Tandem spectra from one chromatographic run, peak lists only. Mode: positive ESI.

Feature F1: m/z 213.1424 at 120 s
MZ,rel. int.
64.9175,40
84.9599,76
96.9131,39
129.0479,195
131.0271,84
133.0923,44
145.0429,349
149.9404,53
179.1002,81
195.1315,184
197.1113,103
213.1421,999

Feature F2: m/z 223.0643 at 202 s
MZ,rel. int.
52.9222,220
73.8893,273
75.0959,270
78.0333,289
84.9600,999
223.0648,710

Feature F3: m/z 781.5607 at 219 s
MZ,rel. int.
53.9564,52
54.9272,53
91.8807,96
91.8858,158
100.9121,68
156.1306,77
355.2641,999
373.2728,239
471.6948,86
535.1912,83
595.3392,82

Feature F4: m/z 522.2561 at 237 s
MZ,rel. int.
61.9629,38
64.9196,41
91.8813,57
144.1523,42
186.0731,42
504.2444,415
522.2567,999

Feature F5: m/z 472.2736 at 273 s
MZ,rel. int.
80.9480,124
122.9256,47
395.2267,54
397.2471,46
413.2392,115
431.2469,424
449.2578,999

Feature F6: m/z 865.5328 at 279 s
MZ,rel. int.
69.8826,53
80.9481,999
91.8841,117
158.1139,59
236.1777,74
419.0597,80
437.2634,210
460.3952,72
473.2408,484
526.0281,75

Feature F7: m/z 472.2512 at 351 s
MZ,rel. int.
91.8839,134
290.6844,81
411.1925,101
413.2145,373
431.2249,999
432.9841,64
449.2363,811
467.2466,306

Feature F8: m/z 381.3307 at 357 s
MZ,rel. int.
129.0480,142
145.0431,197
363.3197,52
365.2991,41
381.3303,999

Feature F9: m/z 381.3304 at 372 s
MZ,rel. int.
129.0480,174
145.0433,198
211.0390,32
363.3206,74
365.2969,52
381.3298,999

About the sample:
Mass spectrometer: Q Exactive
Study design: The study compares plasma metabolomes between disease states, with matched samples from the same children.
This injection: method: C18 reverse phase, positive mode, Q Exactive; extract: methanol-water 1:1; material: standard mix of compounds; run type: standard
Project: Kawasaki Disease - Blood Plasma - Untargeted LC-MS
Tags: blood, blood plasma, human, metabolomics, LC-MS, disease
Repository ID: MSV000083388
